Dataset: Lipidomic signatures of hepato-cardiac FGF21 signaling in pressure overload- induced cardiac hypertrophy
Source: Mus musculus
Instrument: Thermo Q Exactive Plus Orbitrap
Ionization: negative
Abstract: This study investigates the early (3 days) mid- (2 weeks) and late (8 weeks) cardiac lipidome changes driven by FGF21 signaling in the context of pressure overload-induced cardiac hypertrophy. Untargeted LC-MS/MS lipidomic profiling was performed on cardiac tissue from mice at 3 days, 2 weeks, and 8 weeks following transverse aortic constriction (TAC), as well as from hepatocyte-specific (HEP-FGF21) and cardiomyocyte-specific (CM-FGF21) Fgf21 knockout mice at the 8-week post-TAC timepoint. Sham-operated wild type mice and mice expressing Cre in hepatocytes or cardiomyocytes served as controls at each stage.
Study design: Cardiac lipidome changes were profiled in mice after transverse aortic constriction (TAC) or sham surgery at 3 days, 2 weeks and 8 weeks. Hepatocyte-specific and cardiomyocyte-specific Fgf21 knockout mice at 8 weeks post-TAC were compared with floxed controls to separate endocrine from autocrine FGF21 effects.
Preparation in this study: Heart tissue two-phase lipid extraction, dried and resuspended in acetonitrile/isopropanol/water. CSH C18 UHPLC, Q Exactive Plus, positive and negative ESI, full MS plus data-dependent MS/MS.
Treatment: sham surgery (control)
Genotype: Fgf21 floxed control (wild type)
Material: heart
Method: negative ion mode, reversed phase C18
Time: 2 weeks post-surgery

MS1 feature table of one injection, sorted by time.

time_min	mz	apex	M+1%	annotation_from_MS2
8.16	159.974	4.4e5	-
8.18	870.461	4.9e5	-
8.20	772.530	9.2e7	51	C45H76NO7P [M-H]-
8.21	872.455	9.2e6	60
8.21	803.544	4.6e5	27
8.23	200.858	1.2e6	-
8.23	258.901	4.6e5	22
8.25	921.459	9.3e5	63
8.27	802.540	7.9e5	-	PE 41:7, C46H78NO8P [M-H]-
8.27	866.593	6.6e5	49	PC 39:5, C47H84NO8P [M+HCOO]-
8.28	159.974	5.1e5	8
8.31	836.547	5.3e5	-
8.33	813.586	6.9e5	31
8.35	786.567	3.2e6	49	C43H81NO9P-
8.35	813.550	4.8e5	-
8.37	812.582	1.3e6	-
8.38	764.525	7.4e6	46	PE 38:5, C43H76NO8P [M-H]-
8.38	748.530	6.5e6	45	C43H76NO7P [M-H]-
8.38	812.546	1.0e6	-
8.42	761.535	6.0e5	-	PG 35:1, C41H79O10P [M-H]-
8.46	838.598	3.8e6	51
8.46	848.582	1.0e6	55
8.46	186.103	4.9e5	-
8.46	766.540	3.9e5	65
8.48	816.578	3.5e6	44	PC 35:2, C43H82NO8P [M+HCOO]-
8.57	854.593	1.2e6	52
8.58	832.551	1.9e6	56
8.58	775.550	7.5e5	42
8.63	878.593	2.3e8	54
8.63	775.598	4.7e6	-	SM 36:1;O2, C41H83N2O6P [M+HCOO]-
8.63	788.582	1.4e6	49
8.63	798.545	8.2e5	-
8.63	799.550	6.8e5	-
8.68	722.514	3.7e7	45	C41H74NO7P [M-H]-
8.68	776.601	2.0e6	30
8.68	818.572	1.5e6	63	C47H82NO8P [M-H]-
8.70	868.565	4.1e5	-
8.71	822.440	4.4e5	51
8.75	904.608	1.8e6	54
8.76	752.524	2.2e6	46	C42H76NO8P [M-H]-
8.76	792.546	6.1e5	24
8.79	748.530	3.2e7	48	C43H76NO7P [M-H]-
8.79	848.455	8.2e5	57
8.79	766.540	8.1e5	51
8.82	778.562	3.4e7	46
8.84	760.529	2.3e6	50	C44H76NO7P [M-H]-
8.87	897.458	4.5e5	61
9.04	774.546	5.1e6	52	C45H78NO7P [M-H]-
9.04	953.507	3.7e5	-
9.06	159.974	4.4e5	-
9.06	744.557	4.0e5	56
9.07	806.583	8.2e6	-
9.07	801.615	5.9e6	45	SM 38:2;O2, C43H85N2O6P [M+HCOO]-
9.09	847.442	3.6e5	39
9.11	698.514	8.8e6	42	C39H74NO7P [M-H]-
9.11	803.621	7.6e5	-
9.12	804.578	6.2e7	48
9.12	807.586	1.5e6	-
9.19	728.525	6.2e5	-
9.20	582.511	2.8e6	40
9.20	818.571	4.6e5	54	C47H82NO8P [M-H]-
9.20	159.974	4.3e5	-
9.22	750.545	1.8e6	46
9.23	760.530	7.0e6	49	C44H76NO7P [M-H]-
9.23	186.103	4.4e5	-
9.33	725.533	7.4e5	-
9.39	854.592	5.4e7	54	PC 38:4, C46H84NO8P [M+HCOO]-
9.39	724.530	1.7e6	-	C41H76NO7P [M-H]-
9.39	794.571	4.3e5	50
9.52	893.471	5.2e5	-
9.54	913.583	5.0e5	46
9.56	790.540	4.2e8	49	PE 40:6, C45H78NO8P [M-H]-
9.56	881.611	6.4e6	-
9.56	891.468	5.2e6	33
9.56	889.580	4.5e5	51	PI 38:2, C47H87O13P [M-H]-
9.60	888.472	5.3e5	53
9.61	890.465	9.3e6	-
9.62	880.608	1.1e7	-
9.62	882.614	2.1e6	19
9.62	788.546	2.1e6	49
9.64	816.556	1.0e7	49	PE 42:7, C47H80NO8P [M-H]-
9.65	200.858	4.5e5	-
9.65	916.482	4.3e5	55
9.66	608.527	8.6e5	40
9.66	690.509	7.6e5	44	PE 32:0, C37H74NO8P [M-H]-
9.66	700.530	4.5e5	53
9.68	748.530	3.1e6	63
9.68	159.974	4.4e5	-
9.69	774.546	5.3e5	-
9.71	939.470	6.6e5	50
9.71	892.609	6.3e5	54
9.74	775.551	2.9e6	42	PG 36:1, C42H81O10P [M-H]-
9.78	762.545	3.8e5	57
9.81	862.598	3.4e6	53
9.81	725.533	4.1e5	-
9.82	770.573	3.7e5	-
9.84	830.593	6.1e7	50	PC 36:2, C44H84NO8P [M+HCOO]-
9.84	724.530	8.5e5	-
9.92	717.528	1.4e6	-
9.92	979.523	3.8e5	-
